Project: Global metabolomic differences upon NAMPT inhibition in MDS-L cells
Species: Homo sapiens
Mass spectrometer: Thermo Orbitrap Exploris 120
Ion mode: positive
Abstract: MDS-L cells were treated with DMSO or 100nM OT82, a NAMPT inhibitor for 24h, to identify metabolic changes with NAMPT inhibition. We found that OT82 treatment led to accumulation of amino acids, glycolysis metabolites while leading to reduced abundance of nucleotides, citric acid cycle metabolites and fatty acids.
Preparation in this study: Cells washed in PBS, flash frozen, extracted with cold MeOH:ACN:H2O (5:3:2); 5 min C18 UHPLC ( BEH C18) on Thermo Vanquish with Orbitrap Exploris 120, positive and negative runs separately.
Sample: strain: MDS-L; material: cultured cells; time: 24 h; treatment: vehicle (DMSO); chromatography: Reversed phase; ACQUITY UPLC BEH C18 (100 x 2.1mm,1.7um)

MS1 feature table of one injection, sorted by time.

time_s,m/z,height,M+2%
129,158.964,3.0e5,-
129,299.183,2.9e5,-
129,198.185,2.9e5,-
129,304.894,2.6e5,-
129,322.259,8.8e4,-
129,225.196,5.1e4,-
129,275.162,4.6e4,-
129,685.436,3.8e4,-
129,281.295,3.7e5,-
129,217.105,6.3e4,-
129,530.333,4.8e4,-
129,253.180,4.6e4,-
129,401.288,3.2e4,-
129,229.141,2.7e4,-
129,179.064,2.6e4,-
129,823.380,2.5e5,-
129,507.257,1.4e5,-
129,90.009,1.2e5,-
129,209.154,1.1e5,-
129,248.170,8.0e4,-
129,194.154,7.1e4,-
129,376.357,6.3e4,-
129,367.173,4.1e4,-
129,199.169,2.9e4,-
130,488.301,4.2e5,-
130,256.582,1.5e5,-
130,169.122,4.3e4,-
130,276.096,4.7e5,-
130,119.084,3.8e5,-
130,295.118,3.2e5,-
130,515.136,3.1e5,-
130,340.321,2.9e5,-
130,494.254,1.8e5,-
130,299.149,1.7e5,-
130,495.153,1.3e5,-
130,257.580,6.9e4,-
130,83.208,2.8e5,-
130,271.188,2.6e5,-
130,119.086,2.3e5,-
130,99.014,2.2e5,-
130,135.081,2.1e5,-
130,641.156,1.7e5,-
130,295.191,1.4e5,-
130,134.095,1.9e5,-
130,71.085,1.2e5,-
131,709.661,4.1e5,-
131,134.097,1.8e5,-
131,710.664,3.2e5,-
131,699.632,3.2e5,-
131,128.904,8.6e4,-
131,293.172,1.0e5,-
131,68.994,8.7e4,-
132,174.128,2.1e5,-
132,67.042,1.2e5,-
132,131.035,8.6e4,-
132,130.533,3.1e5,-
132,159.969,1.9e5,-
132,209.946,1.3e5,-
132,69.045,1.3e5,-
132,90.507,1.1e5,-
132,109.023,4.0e5,-
132,426.358,3.6e5,-
132,440.869,1.3e5,-
132,80.948,1.2e5,-
133,808.583,1.8e5,-
133,167.999,1.1e5,-
133,750.544,1.1e5,-
133,186.981,9.6e4,-
133,131.974,8.7e4,-
133,284.910,8.3e4,-
133,138.995,6.9e4,-
133,746.571,6.2e4,-
133,89.008,5.6e4,-
133,97.515,2.7e5,-
133,328.357,1.8e5,-
133,99.014,1.4e5,-
133,163.991,9.0e4,-
133,207.018,8.8e4,-
133,768.554,8.6e4,-
133,752.559,6.3e4,-
133,158.964,4.1e5,-
133,346.347,2.3e5,-
133,205.017,1.7e5,-
133,474.285,1.5e5,-
133,372.882,1.3e5,-
133,180.990,1.2e5,-
133,256.227,1.1e5,-
133,372.347,8.9e4,-
133,784.585,8.1e4,-
133,66.034,4.5e4,-
133,415.303,8.8e4,-
133,278.209,8.3e4,-
133,168.919,5.6e4,-
134,90.008,1.2e5,-
134,191.143,8.4e4,-
134,407.183,4.4e4,-
134,730.539,3.9e4,-
134,251.201,3.4e4,-
134,358.347,1.8e5,-
134,430.259,1.1e5,-
